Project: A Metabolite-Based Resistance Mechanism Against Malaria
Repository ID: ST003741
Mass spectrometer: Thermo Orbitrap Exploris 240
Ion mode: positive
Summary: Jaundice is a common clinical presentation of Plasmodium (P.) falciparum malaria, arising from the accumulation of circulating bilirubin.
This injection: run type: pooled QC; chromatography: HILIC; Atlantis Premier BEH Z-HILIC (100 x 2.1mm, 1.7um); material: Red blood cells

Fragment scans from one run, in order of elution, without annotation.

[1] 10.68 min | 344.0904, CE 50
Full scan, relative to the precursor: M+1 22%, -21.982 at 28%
"peak_mz","RA"
"326.0794","1.00"
"344.0928","0.95"
"115.9873","0.91"
"219.1857","0.76"
"170.1029","0.69"
"88.0893","0.66"

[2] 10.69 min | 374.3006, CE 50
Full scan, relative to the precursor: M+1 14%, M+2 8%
"peak_mz","RA"
"369.5346","1.00"
"272.3733","0.88"
"170.1323","0.85"
"222.6309","0.77"
"252.9751","0.73"
"276.8603","0.72"

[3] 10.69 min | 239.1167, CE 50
"peak_mz","RA"
"89.0600","1.00"
"131.1179","0.95"
"195.0800","0.67"
"70.0656","0.52"
"88.0758","0.44"
"146.1472","0.38"
"81.0491","0.33"
"70.0717","0.32"

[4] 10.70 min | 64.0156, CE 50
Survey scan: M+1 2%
"peak_mz","RA"
"62.0744","1.00"
"54.2138","0.92"

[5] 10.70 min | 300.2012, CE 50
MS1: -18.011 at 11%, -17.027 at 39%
"peak_mz","RA"
"100.8805","1.00"
"173.0109","0.79"
"97.1159","0.72"
"54.9272","0.71"

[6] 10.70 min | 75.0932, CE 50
"peak_mz","RA"
"47.0685","1.00"
"46.0651","0.60"
"52.6429","0.23"
"44.6663","0.22"
"48.2687","0.22"

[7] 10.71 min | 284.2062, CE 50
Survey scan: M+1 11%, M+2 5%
"peak_mz","RA"
"168.2762","1.00"
"58.8262","0.97"
"166.8987","0.96"
"175.8762","0.87"
"60.8735","0.86"
"130.8226","0.86"
"68.2156","0.86"
"105.4037","0.86"

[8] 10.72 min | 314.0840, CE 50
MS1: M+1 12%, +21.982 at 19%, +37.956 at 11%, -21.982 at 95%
"peak_mz","RA"
"54.4878","1.00"
"88.6949","0.98"
"62.4412","0.86"
"53.1402","0.84"

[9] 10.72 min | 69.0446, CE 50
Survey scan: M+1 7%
"peak_mz","RA"
"69.0447","1.00"
"41.7721","0.13"
"46.4811","0.13"
"46.1818","0.11"

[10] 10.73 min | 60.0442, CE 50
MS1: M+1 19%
"peak_mz","RA"
"60.0443","1.00"
"43.0178","0.38"
"42.0337","0.02"

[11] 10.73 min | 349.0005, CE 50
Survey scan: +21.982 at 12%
"peak_mz","RA"
"133.0098","1.00"
"73.0840","0.91"
"87.4713","0.90"

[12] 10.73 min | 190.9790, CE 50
"peak_mz","RA"
"111.1457","1.00"
"105.9628","0.98"

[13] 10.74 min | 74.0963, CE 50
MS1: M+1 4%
"peak_mz","RA"
"74.0963","1.00"
"46.0650","0.11"

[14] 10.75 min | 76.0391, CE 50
"peak_mz","RA"
"48.1465","1.00"
"65.2267","0.93"
"44.9769","0.89"
"50.9778","0.86"
"44.4647","0.84"
"47.6770","0.83"
"71.0129","0.82"
"43.7962","0.81"
"57.6638","0.81"
"42.8388","0.80"
"65.9158","0.80"
"67.9027","0.79"
"46.8679","0.79"
"48.4964","0.79"
"67.6218","0.79"
"55.9895","0.78"
"41.5851","0.78"
"55.3240","0.78"

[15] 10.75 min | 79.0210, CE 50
"peak_mz","RA"
"79.0211","1.00"
"63.9978","0.33"

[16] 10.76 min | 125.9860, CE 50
"peak_mz","RA"
"108.0446","1.00"
"58.6228","0.26"
"80.0494","0.26"

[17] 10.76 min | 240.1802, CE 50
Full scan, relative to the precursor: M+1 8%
"peak_mz","RA"
"55.6947","1.00"
"78.9148","0.96"
"122.4050","0.92"
"112.5584","0.88"
"104.7947","0.84"
"79.5309","0.83"
"102.7902","0.81"

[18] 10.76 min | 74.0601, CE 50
"peak_mz","RA"
"46.0650","1.00"
"74.0604","0.06"

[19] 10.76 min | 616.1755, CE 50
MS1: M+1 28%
"peak_mz","RA"
"616.1796","1.00"
"557.1639","0.90"
"498.1456","0.77"
"497.1444","0.74"
"348.3680","0.32"
"352.3799","0.30"
"101.9673","0.28"

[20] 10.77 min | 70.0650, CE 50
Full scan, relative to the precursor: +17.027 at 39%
"peak_mz","RA"
"70.0650","1.00"
"61.5885","0.13"

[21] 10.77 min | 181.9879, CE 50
"peak_mz","RA"
"139.1228","1.00"
"111.0913","0.49"
"78.9983","0.34"
"104.1432","0.31"
"136.0629","0.31"

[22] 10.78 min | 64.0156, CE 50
"peak_mz","RA"
"56.0315","1.00"
"41.9153","0.97"
"46.0699","0.93"
"55.5404","0.93"
"46.2416","0.90"
"47.6634","0.89"
"55.3069","0.89"
"53.4546","0.88"
"51.0313","0.88"
"49.2844","0.87"
"52.7507","0.85"
"42.2016","0.85"
"62.0045","0.84"
"47.5924","0.84"
"40.0780","0.83"
"57.8242","0.82"
"57.2258","0.82"
"50.1122","0.81"

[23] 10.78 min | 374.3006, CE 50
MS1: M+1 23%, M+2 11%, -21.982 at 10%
"peak_mz","RA"
"271.8096","1.00"
"155.2948","0.95"
"197.4754","0.94"
"81.1411","0.86"
"67.5844","0.81"
"60.8975","0.79"

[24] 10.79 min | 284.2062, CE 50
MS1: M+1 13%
"peak_mz","RA"
"148.3876","1.00"
"137.4122","0.89"
"185.0797","0.89"
"228.4326","0.86"
"50.1562","0.86"
"224.4073","0.85"
"50.9929","0.81"
"52.3870","0.79"
"58.6529","0.76"

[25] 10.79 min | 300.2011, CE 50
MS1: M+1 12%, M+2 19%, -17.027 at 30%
"peak_mz","RA"
"191.0815","1.00"
"282.8730","0.98"
"89.0657","0.96"
"78.9518","0.87"

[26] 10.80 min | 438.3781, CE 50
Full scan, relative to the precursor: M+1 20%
"peak_mz","RA"
"129.2840","1.00"
"107.2290","1.00"
"67.3931","0.93"
"94.1305","0.92"
"126.5765","0.91"
"262.5337","0.89"
"299.3554","0.87"
"55.8465","0.87"
"94.1083","0.84"
"70.3463","0.80"

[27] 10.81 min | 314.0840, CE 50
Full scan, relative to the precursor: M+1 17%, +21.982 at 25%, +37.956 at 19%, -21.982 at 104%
"peak_mz","RA"
"184.4889","1.00"
"244.5303","0.96"
"94.1434","0.91"
"251.7086","0.91"
"73.7051","0.87"
"52.8411","0.87"
"51.6687","0.85"
"205.8258","0.83"

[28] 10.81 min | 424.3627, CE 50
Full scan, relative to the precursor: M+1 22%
"peak_mz","RA"
"52.5567","1.00"
"57.8928","0.94"
"284.0929","0.92"
"61.9609","0.90"

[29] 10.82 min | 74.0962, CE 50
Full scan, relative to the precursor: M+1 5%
"peak_mz","RA"
"74.0963","1.00"
"46.0650","0.11"

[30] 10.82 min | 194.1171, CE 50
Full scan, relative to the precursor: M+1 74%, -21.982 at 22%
"peak_mz","RA"
"135.0439","1.00"
"194.1175","0.58"
"58.0651","0.35"
"107.0491","0.22"
